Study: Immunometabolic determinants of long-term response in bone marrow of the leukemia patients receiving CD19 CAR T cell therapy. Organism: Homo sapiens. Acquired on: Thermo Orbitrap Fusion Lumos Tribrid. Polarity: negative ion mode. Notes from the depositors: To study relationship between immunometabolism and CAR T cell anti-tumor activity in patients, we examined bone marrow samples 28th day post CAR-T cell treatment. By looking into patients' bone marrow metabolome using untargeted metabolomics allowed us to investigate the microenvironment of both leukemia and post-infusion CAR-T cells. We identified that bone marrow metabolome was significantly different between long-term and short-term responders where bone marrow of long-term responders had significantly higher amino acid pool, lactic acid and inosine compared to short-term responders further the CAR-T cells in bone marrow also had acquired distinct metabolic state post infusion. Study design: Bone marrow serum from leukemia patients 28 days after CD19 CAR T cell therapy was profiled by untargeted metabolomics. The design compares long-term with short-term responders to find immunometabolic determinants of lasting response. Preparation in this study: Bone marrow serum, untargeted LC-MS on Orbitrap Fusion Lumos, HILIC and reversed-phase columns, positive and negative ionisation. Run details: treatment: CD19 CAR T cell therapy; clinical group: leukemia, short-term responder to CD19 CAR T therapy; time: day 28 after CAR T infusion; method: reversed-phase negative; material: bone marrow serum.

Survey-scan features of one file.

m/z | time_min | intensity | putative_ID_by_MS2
340.8355 | 0.04 | 2.4e6 |
386.8411 | 0.04 | 1.7e6 |
486.7659 | 0.04 | 1.5e6 |
240.9109 | 0.04 | 1.4e6 |
416.7970 | 0.05 | 1.9e6 |
344.8666 | 0.07 | 1.9e6 |
326.8302 | 0.07 | 1.3e6 |
453.7867 | 0.12 | 1.3e6 |
307.8561 | 0.17 | 3.7e6 |
207.9312 | 0.31 | 2.6e6 |
225.8974 | 0.31 | 1.4e6 |
235.9261 | 0.40 | 9.6e6 |
145.9309 | 0.40 | 2.4e6 |
352.8537 | 0.40 | 2.0e6 |
117.9286 | 0.46 | 1.4e6 |
145.9309 | 0.47 | 2.4e6 |
117.9286 | 0.55 | 1.4e6 |
116.9285 | 0.62 | 1.1e7 |
115.9208 | 0.64 | 1.6e6 |
198.9364 | 0.71 | 6.8e6 |
365.8839 | 0.82 | 2.7e6 |
328.8944 | 0.82 | 1.9e6 |
272.9588 | 0.83 | 1.9e6 |
421.8419 | 0.83 | 1.7e6 |
290.9340 | 0.83 | 1.3e6 |
434.8720 | 0.84 | 8.2e6 |
418.8947 | 0.84 | 5.4e6 |
564.8296 | 0.84 | 3.9e6 |
548.8524 | 0.84 | 3.1e6 |
694.7882 | 0.84 | 1.6e6 |
246.8864 | 0.84 | 1.5e6 |
402.9170 | 0.84 | 1.4e6 |
304.9141 | 0.86 | 1.8e7 |
288.9365 | 0.86 | 1.0e7 |
174.9561 | 0.87 | 3.5e7 |
158.9786 | 0.87 | 5.7e6 |
146.9612 | 0.87 | 3.0e6 |
632.8179 | 0.87 | 1.7e6 |
372.9013 | 0.88 | 4.5e6 |
502.8594 | 0.88 | 3.3e6 |
570.8467 | 0.88 | 3.3e6 |
486.8820 | 0.88 | 2.0e6 |
356.9239 | 0.88 | 1.9e6 |
554.8692 | 0.88 | 1.7e6 |
242.9435 | 0.89 | 8.2e6 |
508.8763 | 0.89 | 5.4e6 |
576.8640 | 0.89 | 5.2e6 |
440.8892 | 0.89 | 5.2e6 |
644.8520 | 0.89 | 3.9e6 |
226.9660 | 0.89 | 3.1e6 |
492.8990 | 0.89 | 2.0e6 |
638.8349 | 0.89 | 1.8e6 |
424.9119 | 0.89 | 1.8e6 |
132.9234 | 0.89 | 1.7e6 |
560.8864 | 0.89 | 1.7e6 |
378.9182 | 0.90 | 1.0e7 |
446.9062 | 0.90 | 8.9e6 |
310.9311 | 0.90 | 6.0e6 |
362.9409 | 0.90 | 5.0e6 |
712.8391 | 0.90 | 3.0e6 |
294.9535 | 0.90 | 2.3e6 |
780.8263 | 0.90 | 2.1e6 |
848.8135 | 0.90 | 1.5e6 |
628.8743 | 0.90 | 1.4e6 |
514.8933 | 0.91 | 1.0e7 |
582.8810 | 0.91 | 1.0e7 |
650.8689 | 0.91 | 8.9e6 |
718.8561 | 0.91 | 8.8e6 |
786.8434 | 0.91 | 7.8e6 |
854.8305 | 0.91 | 5.2e6 |
498.9159 | 0.91 | 1.9e6 |
430.9286 | 0.91 | 1.7e6 |
752.8498 | 0.91 | 1.5e6 |
922.8179 | 0.92 | 2.9e6 |
566.9033 | 0.92 | 2.2e6 |
634.8914 | 0.92 | 2.0e6 |
653.8774 | 0.92 | 1.9e6 |
990.8054 | 0.92 | 1.6e6 |
702.8786 | 0.92 | 1.6e6 |
959.8200 | 0.92 | 1.5e6 |
823.8455 | 0.93 | 3.5e6 |
755.8581 | 0.93 | 3.5e6 |
789.8519 | 0.93 | 3.4e6 |
721.8646 | 0.93 | 3.3e6 |
891.8328 | 0.93 | 3.0e6 |
687.8710 | 0.93 | 2.8e6 |
925.8265 | 0.93 | 2.0e6 |
797.8388 | 0.93 | 1.6e6 |
857.8389 | 0.94 | 3.1e6 |
865.8261 | 0.94 | 1.3e6 |
656.8858 | 0.98 | 7.3e7 |
724.8731 | 0.98 | 6.9e7 |
792.8604 | 0.98 | 5.4e7 |
860.8476 | 0.98 | 3.7e7 |
758.8669 | 0.98 | 2.2e7 |
928.8353 | 0.98 | 2.2e7 |
826.8545 | 0.98 | 1.9e7 |
690.8796 | 0.98 | 1.8e7 |
996.8227 | 0.98 | 1.2e7 |
808.8344 | 0.98 | 1.1e7 |
962.8291 | 0.98 | 8.9e6 |
1064.8105 | 0.98 | 8.7e6 |
793.3625 | 0.98 | 6.3e6 |
1132.7975 | 0.98 | 5.9e6 |
1030.8165 | 0.98 | 5.9e6 |
936.8226 | 0.98 | 5.8e6 |
861.3495 | 0.98 | 5.4e6 |
895.3435 | 0.98 | 4.5e6 |
1038.8040 | 0.98 | 3.8e6 |
929.3372 | 0.98 | 3.4e6 |
1200.7850 | 0.98 | 3.0e6 |
1072.7969 | 0.98 | 3.0e6 |
1106.7910 | 0.98 | 2.7e6 |
963.3308 | 0.98 | 2.6e6 |
869.3364 | 0.98 | 2.6e6 |
1166.7903 | 0.98 | 2.4e6 |
1065.3118 | 0.98 | 2.2e6 |
937.3245 | 0.98 | 2.2e6 |
997.3247 | 0.98 | 2.1e6 |
774.8409 | 0.98 | 2.1e6 |
1140.7841 | 0.98 | 2.1e6 |
1099.3056 | 0.98 | 1.6e6 |
1174.7774 | 0.98 | 1.6e6 |
1047.4727 | 0.98 | 1.5e6 |
178.2971 | 0.98 | 1.5e6 |
1234.7778 | 0.98 | 1.5e6 |
1268.7724 | 0.98 | 1.5e6 |
1087.4728 | 0.98 | 1.5e6 |
1005.3114 | 0.98 | 1.5e6 |
1208.7716 | 0.98 | 1.4e6 |
1148.7715 | 0.98 | 1.3e6 |
588.8980 | 0.99 | 9.9e7 |
520.9102 | 0.99 | 9.7e7 |
452.9231 | 0.99 | 9.1e7 |
316.9480 | 0.99 | 7.0e7 |
384.9352 | 0.99 | 6.9e7 |
248.9604 | 0.99 | 6.3e7 |
604.8723 | 0.99 | 1.5e7 |
894.8417 | 0.99 | 1.4e7 |
536.8844 | 0.99 | 1.3e7 |
672.8599 | 0.99 | 1.2e7 |
740.8472 | 0.99 | 1.1e7 |
766.8540 | 0.99 | 1.1e7 |
834.8418 | 0.99 | 1.0e7 |
800.8476 | 0.99 | 9.6e6 |
468.8969 | 0.99 | 9.2e6 |
732.8603 | 0.99 | 8.6e6 |
868.8347 | 0.99 | 8.3e6 |
902.8288 | 0.99 | 7.7e6 |
876.8216 | 0.99 | 7.4e6 |
698.8670 | 0.99 | 6.9e6 |
827.3563 | 0.99 | 6.1e6 |
759.3685 | 0.99 | 6.0e6 |
725.3750 | 0.99 | 5.7e6 |
691.3813 | 0.99 | 4.9e6 |
1098.8036 | 0.99 | 4.7e6 |
970.8162 | 0.99 | 4.7e6 |
944.8090 | 0.99 | 4.2e6 |
1004.8096 | 0.99 | 4.1e6 |
664.8730 | 0.99 | 4.1e6 |
400.9095 | 0.99 | 3.9e6 |
622.8922 | 0.99 | 3.9e6 |
1012.7966 | 0.99 | 3.4e6 |
835.3431 | 0.99 | 2.7e6 |
733.3620 | 0.99 | 2.6e6 |
657.3876 | 0.99 | 2.6e6 |
801.3494 | 0.99 | 2.5e6 |
767.3556 | 0.99 | 2.4e6 |
1080.7844 | 0.99 | 2.2e6 |
842.8283 | 0.99 | 2.1e6 |
910.8155 | 0.99 | 2.0e6 |
1031.3182 | 0.99 | 1.9e6 |
699.3685 | 0.99 | 1.8e6 |
971.3177 | 0.99 | 1.7e6 |
630.8809 | 0.99 | 1.6e6 |
1039.3057 | 0.99 | 1.5e6 |
706.8537 | 0.99 | 1.4e6 |
112.9856 | 1.00 | 6.8e7 |
180.9731 | 1.00 | 1.1e7 |
332.9220 | 1.00 | 2.2e6 |
578.8690 | 1.01 | 2.5e7 |
510.8814 | 1.01 | 2.3e7 |
646.8571 | 1.01 | 2.0e7 |
714.8444 | 1.01 | 1.7e7 |
782.8314 | 1.01 | 1.3e7 |
580.8665 | 1.01 | 8.3e6 |
648.8547 | 1.01 | 6.0e6 |
685.8653 | 1.01 | 5.0e6 |
719.8590 | 1.01 | 4.9e6 |
753.8523 | 1.01 | 4.8e6 |
918.8064 | 1.01 | 4.4e6 |
651.8715 | 1.01 | 3.8e6 |
784.8298 | 1.01 | 3.6e6 |
727.8469 | 1.01 | 3.1e6 |
986.7941 | 1.01 | 2.7e6 |
756.8232 | 1.01 | 2.5e6 |
824.8108 | 1.01 | 2.4e6 |
688.8356 | 1.01 | 2.3e6 |
306.9192 | 1.02 | 2.6e7 |
442.8943 | 1.02 | 2.2e7 |
238.9317 | 1.02 | 2.1e7 |
374.9064 | 1.02 | 2.1e7 |
102.9568 | 1.02 | 1.5e7 |
104.9539 | 1.02 | 6.1e6 |
170.9443 | 1.02 | 2.2e6 |
610.7325 | 1.03 | 2.8e6 |
668.6914 | 1.03 | 2.1e6 |
154.0622 | 1.03 | 1.6e6 |
268.8010 | 1.04 | 2.9e7 |
270.7980 | 1.04 | 1.8e7 |
266.8040 | 1.04 | 1.7e7 |
502.6328 | 1.04 | 1.0e7 |
444.6743 | 1.04 | 8.3e6 |
326.7599 | 1.04 | 8.2e6 |
500.6357 | 1.04 | 7.9e6 |
504.6298 | 1.04 | 7.6e6 |
442.6773 | 1.04 | 6.8e6 |
203.0205 | 1.04 | 6.4e6 |
210.8425 | 1.04 | 6.2e6 |
328.7569 | 1.04 | 6.1e6 |
272.7951 | 1.04 | 5.8e6 |
386.7153 | 1.04 | 5.4e6 |
384.7183 | 1.04 | 5.4e6 |
208.8454 | 1.04 | 4.6e6 |
324.7628 | 1.04 | 4.3e6 |
212.8396 | 1.04 | 3.4e6 |
260.9792 | 1.04 | 3.1e6 |
205.0175 | 1.04 | 2.2e6 |
145.0620 | 1.05 | 2.2e7 | Glutamine, C5H10N2O3 [M-H]-
150.8868 | 1.05 | 4.5e6 |
124.0075 | 1.05 | 2.4e6 |
127.0514 | 1.05 | 2.0e6 |
205.8400 | 1.06 | 7.0e6 |
207.8370 | 1.06 | 6.7e6 |
146.0461 | 1.06 | 3.1e6 |
209.8341 | 1.06 | 2.3e6 |
215.0330 | 1.07 | 1.4e8 |
242.0802 | 1.07 | 2.3e6 | C7H17NO6P-
195.0519 | 1.08 | 2.0e6 |
179.8421 | 1.09 | 3.2e6 |
177.8452 | 1.09 | 2.9e6 |
198.8085 | 1.09 | 2.2e6 |
197.8082 | 1.10 | 9.5e7 |
195.8116 | 1.10 | 7.5e7 |
199.8049 | 1.10 | 4.7e7 |
134.8950 | 1.10 | 2.6e7 |
136.8920 | 1.10 | 9.3e6 |
193.8163 | 1.10 | 4.2e6 |
135.8950 | 1.10 | 3.0e6 |
154.9286 | 1.10 | 2.0e6 |
196.8118 | 1.10 | 1.6e6 |
135.0301 | 1.11 | 5.2e6 |
274.1050 | 1.14 | 1.5e6 | C10H16N3O6-
199.0379 | 1.17 | 5.4e6 |
377.0862 | 1.19 | 2.6e6 |
173.0933 | 1.21 | 2.7e6 |
179.0563 | 1.21 | 1.5e6 |
291.0834 | 1.22 | 1.3e8 |
313.0656 | 1.22 | 3.1e7 |
335.0477 | 1.22 | 1.2e7 |
153.8687 | 1.22 | 4.8e6 |
155.8658 | 1.22 | 3.4e6 |
627.1385 | 1.22 | 3.2e6 |
357.0293 | 1.22 | 3.2e6 |
174.8398 | 1.22 | 2.9e6 |
172.8428 | 1.22 | 2.7e6 |
649.1209 | 1.22 | 2.0e6 |
393.0062 | 1.22 | 1.7e6 |
352.9983 | 1.24 | 4.3e6 |
356.9926 | 1.24 | 1.5e6 |
401.9538 | 1.25 | 4.7e6 |
459.9129 | 1.25 | 1.7e6 |
315.0417 | 1.26 | 2.4e6 |
432.9518 | 1.26 | 1.8e6 |
649.0737 | 1.27 | 3.5e6 |
680.0502 | 1.27 | 2.0e6 |
119.0350 | 1.29 | 1.6e6 |
247.0936 | 1.29 | 1.5e6 |
658.0683 | 1.30 | 4.3e6 |
605.1568 | 1.30 | 4.3e6 | C20H30N4NaO16-
391.0086 | 1.30 | 2.7e6 |
636.0864 | 1.30 | 2.1e6 |
191.0198 | 1.33 | 4.8e6 | C6H7O7-
688.9976 | 1.33 | 1.4e6 |
133.0143 | 1.34 | 5.3e6 | Malic acid, C4H6O5 [M-H]-
627.0915 | 1.35 | 9.3e6 |
680.0030 | 1.35 | 1.9e6 |
343.9949 | 1.36 | 1.1e8 |
341.9999 | 1.36 | 7.0e6 |
300.0051 | 1.36 | 2.5e6 |
347.0028 | 1.36 | 1.4e6 |
309.0210 | 1.37 | 1.7e6 |
410.9697 | 1.37 | 1.7e6 |
336.0081 | 1.37 | 1.4e6 |
215.0672 | 1.37 | 1.3e6 |
353.0105 | 1.38 | 6.6e7 |
351.0153 | 1.38 | 7.2e6 |
352.0147 | 1.38 | 6.8e6 |
460.1295 | 1.38 | 6.0e6 |
146.0459 | 1.38 | 2.8e6 |
374.9924 | 1.39 | 6.9e6 |
381.0053 | 1.39 | 3.2e6 |
689.0190 | 1.39 | 2.1e6 |
452.9364 | 1.40 | 1.5e6 |
243.0622 | 1.44 | 1.1e7 | Pseudouridine, C9H12N2O6 [M-H]-
116.9285 | 1.44 | 5.7e6 |
112.9856 | 1.44 | 2.4e6 |
160.8421 | 1.44 | 2.1e6 |
162.8392 | 1.44 | 2.1e6 |
579.0699 | 1.44 | 1.4e6 |
705.0136 | 1.44 | 1.4e6 |
369.0054 | 1.45 | 4.0e7 |
197.8080 | 1.45 | 9.9e6 |
195.8111 | 1.45 | 7.9e6 |
367.0103 | 1.45 | 4.4e6 |
368.0096 | 1.45 | 3.9e6 |
390.9875 | 1.45 | 3.8e6 |
205.8397 | 1.45 | 2.1e6 |
207.8367 | 1.45 | 1.9e6 |
257.8192 | 1.46 | 1.4e6 |
559.0159 | 1.48 | 1.9e6 |
534.0052 | 1.48 | 1.7e6 |
224.9797 | 1.48 | 1.4e6 |
543.0212 | 1.48 | 1.3e6 |
167.0210 | 1.48 | 2.9e8 | C5H3N4O3-
335.0494 | 1.48 | 1.2e8 | C10H7N8O6-
357.0313 | 1.48 | 2.4e7 | C10H6N8NaO6-
266.9462 | 1.48 | 6.4e6 |
537.0339 | 1.48 | 3.8e6 |
168.0180 | 1.48 | 3.4e6 |
503.0285 | 1.48 | 2.9e6 |
547.0416 | 1.48 | 2.0e6 |
124.0152 | 1.48 | 1.9e6 |
503.0773 | 1.48 | 1.6e6 |
671.0572 | 1.48 | 1.4e6 |
145.0143 | 1.49 | 2.9e6 |
391.0012 | 1.49 | 2.6e6 |
135.0313 | 1.49 | 2.4e6 |
279.0346 | 1.49 | 2.4e6 |
183.0160 | 1.49 | 1.9e6 |
243.9681 | 1.50 | 2.8e6 |
425.0322 | 1.50 | 1.7e6 |
197.8080 | 1.51 | 6.7e6 |
201.0381 | 1.51 | 6.7e6 |
195.8110 | 1.51 | 5.3e6 |
231.9676 | 1.51 | 4.6e6 |
199.8050 | 1.51 | 3.3e6 |
213.8893 | 1.51 | 2.3e6 |
146.9831 | 1.51 | 1.8e6 |
313.0047 | 1.51 | 1.8e6 |
257.8192 | 1.51 | 1.6e6 |
157.0119 | 1.51 | 1.6e6 |
255.8222 | 1.51 | 1.5e6 |
215.8862 | 1.51 | 1.5e6 |
268.9782 | 1.51 | 1.5e6 |
113.0214 | 1.54 | 2.7e6 |
413.0792 | 1.55 | 7.8e6 |
531.0524 | 1.55 | 3.6e6 |
435.0612 | 1.55 | 1.8e6 |
195.0447 | 1.56 | 1.2e8 |
194.0389 | 1.56 | 3.7e6 |
114.0276 | 1.56 | 3.1e6 |
444.0088 | 1.56 | 3.1e6 |
293.9620 | 1.56 | 2.2e6 |
188.9803 | 1.56 | 1.4e6 |
409.0542 | 1.57 | 5.7e6 |
439.9837 | 1.57 | 2.5e6 |
435.0140 | 1.57 | 1.5e6 |
431.0361 | 1.57 | 1.4e6 |
430.9889 | 1.57 | 1.3e6 |
527.0273 | 1.57 | 1.3e6 |
191.0200 | 1.58 | 5.0e7 |
111.0088 | 1.58 | 3.0e6 |
151.0262 | 1.61 | 3.6e6 |
116.9285 | 1.64 | 5.5e6 |
128.0353 | 1.65 | 4.2e7 |
180.0667 | 1.65 | 5.2e6 |
243.0623 | 1.65 | 4.9e6 |
279.0389 | 1.65 | 3.5e6 |
383.1225 | 1.65 | 2.4e6 | Tyrosine, C9H11NO3 [2M+Na-2H]-
372.1048 | 1.65 | 2.2e6 | C14H18N3O9-
279.0597 | 1.65 | 1.7e6 |
331.0913 | 1.65 | 1.6e6 |
357.0552 | 1.65 | 1.5e6 |
248.0541 | 1.65 | 1.4e6 |
112.9855 | 1.68 | 1.4e8 |
248.9604 | 1.68 | 4.3e6 |
226.9785 | 1.68 | 4.0e6 |
273.8272 | 1.71 | 1.5e6 |
198.9363 | 1.72 | 2.5e6 |
235.9262 | 1.72 | 1.6e6 |
197.8080 | 1.75 | 4.4e6 |
195.8110 | 1.75 | 3.6e6 |
122.0477 | 1.77 | 1.9e6 |
285.8800 | 1.79 | 1.5e6 |
121.0443 | 1.80 | 1.2e8 |
265.0780 | 1.80 | 9.2e6 |
296.0077 | 1.80 | 4.3e6 |
305.0235 | 1.80 | 2.7e6 |
220.9696 | 1.80 | 1.4e6 |
